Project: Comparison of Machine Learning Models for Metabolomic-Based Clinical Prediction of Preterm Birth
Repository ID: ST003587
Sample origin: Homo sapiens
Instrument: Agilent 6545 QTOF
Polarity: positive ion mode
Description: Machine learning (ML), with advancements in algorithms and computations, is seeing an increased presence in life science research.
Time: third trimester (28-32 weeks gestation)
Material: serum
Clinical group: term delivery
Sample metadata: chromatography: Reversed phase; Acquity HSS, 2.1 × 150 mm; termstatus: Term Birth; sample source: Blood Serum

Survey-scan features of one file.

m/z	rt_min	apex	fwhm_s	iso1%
269.114	6.65	1.1e3	3	-
241.177	6.68	1.0e3	3	-
610.383	6.68	2.3e3	9	19
604.424	6.68	1.4e3	9	-
257.135	6.68	1.3e3	6	-
648.451	6.68	1.1e3	9	-
183.101	6.69	4.2e3	8	13
247.130	6.69	9.9e2	11	-
311.145	6.69	8.5e2	16	-
313.161	6.70	2.7e3	5	18
123.080	6.70	2.0e3	13	-
285.166	6.70	2.4e3	6	17
252.121	6.71	9.5e2	4	-
375.234	6.71	5.2e3	5	15
119.085	6.71	3.9e3	4	8
360.712	6.72	1.7e3	8	27
271.114	6.72	2.1e3	6	14
692.476	6.72	9.1e2	9	36
697.433	6.74	4.8e3	8	28
370.278	6.74	8.6e2	9	-
535.307	6.74	8.3e2	13	41
360.210	6.74	3.9e3	9	-
238.142	6.74	9.9e2	5	-
208.133	6.75	1.0e3	6	-
207.098	6.75	9.9e2	5	-
301.161	6.75	2.2e3	6	14
379.746	6.76	1.6e3	8	-
382.224	6.76	4.9e3	9	37
340.210	6.76	1.0e3	4	-
406.218	6.76	9.8e2	9	-
297.130	6.77	4.8e3	4	12
269.171	6.77	1.4e3	4	24
371.233	6.77	8.8e2	9	-
741.458	6.77	2.2e3	9	35
261.108	6.77	2.1e3	4	-
107.967	6.77	8.1e2	50	-
393.246	6.77	8.0e2	9	-
404.237	6.78	4.8e3	9	39
237.145	6.78	2.6e3	5	-
419.259	6.78	2.5e3	7	-
329.192	6.78	2.5e3	7	-
237.109	6.79	2.0e3	8	-
323.181	6.79	8.9e2	6	-
227.125	6.79	8.4e2	4	-
158.153	6.79	7.7e2	3	-
579.333	6.80	1.2e3	11	-
785.484	6.80	1.2e3	9	38
414.304	6.80	1.0e3	8	-
423.197	6.80	2.0e3	4	24
401.759	6.80	1.8e3	9	46
623.359	6.80	1.2e3	10	36
399.197	6.80	9.3e2	3	-
178.123	6.80	9.1e2	4	-
405.240	6.80	7.5e2	7	-
142.122	6.81	9.2e2	4	-
426.250	6.81	4.9e3	8	-
267.120	6.81	3.5e3	8	14
249.145	6.81	2.7e3	5	-
345.187	6.81	2.1e3	5	-
424.274	6.81	8.3e2	9	-
370.258	6.82	1.1e3	3	-
415.259	6.82	8.7e2	8	48
277.104	6.82	1.7e3	4	-
217.080	6.82	1.5e3	4	-
383.203	6.82	8.4e2	5	-
423.772	6.83	1.9e3	9	-
426.752	6.83	1.8e3	9	38
126.549	6.83	1.4e3	3	-
667.385	6.83	1.1e3	10	-
155.106	6.83	1.0e3	5	-
231.098	6.83	8.3e2	6	-
448.263	6.84	3.4e3	9	16
247.153	6.84	1.1e3	3	-
229.142	6.84	8.6e2	5	-
437.272	6.84	8.5e2	8	-
265.140	6.85	1.6e3	7	-
367.201	6.85	8.1e2	9	-
448.764	6.85	1.5e3	9	-
463.286	6.85	1.2e3	7	26
292.190	6.85	1.1e3	8	-
271.189	6.85	9.7e2	4	-
164.077	6.85	7.7e2	3	-
445.785	6.86	1.8e3	9	47
470.276	6.86	2.8e3	9	46
389.213	6.89	2.2e3	7	14
242.175	6.89	3.3e3	4	15
373.218	6.89	1.5e3	7	20
206.117	6.89	1.3e3	5	-
489.811	6.89	1.1e3	9	-
301.197	6.90	1.7e3	7	-
467.798	6.90	1.3e3	9	63
492.289	6.90	2.1e3	9	48
263.161	6.90	1.7e3	5	-
337.124	6.91	2.1e3	4	18
238.145	6.91	1.6e3	4	-
267.156	6.91	1.1e3	3	-
219.097	6.91	9.2e2	6	-
295.069	6.91	8.9e2	4	-
215.164	6.91	8.7e2	3	-
195.138	6.92	4.7e3	5	12
230.174	6.92	2.9e3	5	14
142.056	6.92	2.2e3	4	-
149.540	6.92	1.1e3	3	-
162.067	6.92	7.7e2	4	-
355.171	6.92	7.6e2	4	-
443.194	6.92	5.0e3	3	18
132.549	6.92	4.3e3	4	-
157.122	6.92	4.0e3	4	11
203.127	6.92	3.3e3	3	11
471.192	6.92	2.0e3	2	21
298.073	6.92	1.7e3	4	-
309.061	6.92	1.1e3	5	-
458.158	6.92	1.0e3	2	-
465.176	6.92	8.6e2	3	-
137.096	6.92	7.9e2	5	-
180.138	6.92	7.7e2	4	-
125.096	6.93	5.1e3	4	9
112.036	6.93	2.6e3	4	-
282.100	6.93	2.5e3	4	-
153.091	6.93	2.3e3	4	-
107.086	6.93	1.8e3	4	-
302.044	6.93	1.8e3	4	-
287.080	6.93	1.7e3	5	-
271.151	6.93	1.6e3	4	-
411.227	6.93	1.3e3	10	-
514.302	6.93	1.3e3	8	54
212.019	6.93	9.5e2	4	-
91.054	6.93	9.3e2	4	-
133.051	6.93	7.4e2	5	-
288.154	6.93	1.3e3	3	-
490.273	6.93	1.0e3	3	35
326.050	6.93	8.5e2	5	-
315.078	6.93	8.2e2	6	-
209.117	6.94	3.1e3	3	11
198.185	6.94	1.3e3	3	-
223.094	6.95	3.4e3	3	18
135.080	6.95	2.2e3	4	-
417.244	6.95	9.1e2	8	-
339.176	6.95	8.0e2	6	-
213.146	6.95	5.2e3	4	9
536.315	6.95	1.0e3	9	-
511.825	6.95	7.5e2	10	-
295.150	6.96	2.6e3	5	18
241.119	6.96	1.6e3	4	25
251.161	6.96	2.2e3	12	-
423.197	6.96	1.7e3	5	-
163.038	6.96	1.3e3	4	-
455.252	6.96	8.5e2	9	-
283.113	6.96	7.9e2	4	-
433.239	6.97	1.6e3	8	-
217.047	6.97	8.5e2	4	-
279.038	6.97	1.8e3	3	-
355.208	6.97	1.2e3	3	-
158.154	6.97	9.7e2	4	-
277.131	6.98	1.0e3	4	-
193.120	6.98	3.0e3	7	-
263.134	6.98	1.6e3	3	-
249.109	6.98	9.6e2	7	-
252.159	6.98	7.9e2	5	-
337.161	7.00	1.6e3	8	-
265.103	7.00	3.1e3	4	15
477.266	7.01	1.1e3	7	-
295.114	7.02	2.7e3	4	-
237.109	7.02	2.0e3	5	14
186.148	7.04	2.0e3	4	-
142.976	7.04	1.0e3	14	-
173.165	7.05	1.3e3	4	-
233.114	7.05	2.8e3	4	15
337.197	7.05	8.8e2	4	-
447.291	7.06	5.0e3	7	19
214.180	7.06	8.8e2	7	-
274.237	7.07	3.0e3	3	17
535.343	7.07	3.0e3	9	-
292.152	7.07	1.9e3	4	-
580.372	7.07	1.1e3	10	-
119.086	7.07	9.6e2	4	-
421.181	7.07	3.4e3	3	22
491.317	7.07	1.8e3	8	23
618.440	7.07	9.4e2	12	-
326.194	7.08	1.1e3	4	-
133.065	7.08	9.5e2	4	-
221.114	7.08	2.2e3	5	18
223.130	7.08	1.3e3	4	-
189.022	7.08	1.2e3	4	-
244.040	7.08	9.0e2	3	-
291.119	7.08	8.1e2	5	-
279.156	7.09	4.5e3	4	15
230.048	7.09	1.1e3	3	-
536.346	7.09	7.7e2	10	-
623.396	7.09	5.4e3	9	25
253.104	7.09	1.1e3	4	-
579.370	7.10	4.5e3	9	-
315.176	7.11	2.6e3	4	15
96.960	7.11	9.3e2	79	-
285.129	7.11	1.5e3	5	-
291.156	7.11	1.3e3	7	-
662.466	7.11	9.1e2	10	45
389.733	7.12	1.8e3	10	30
367.720	7.12	1.3e3	7	36
706.492	7.12	8.4e2	9	-
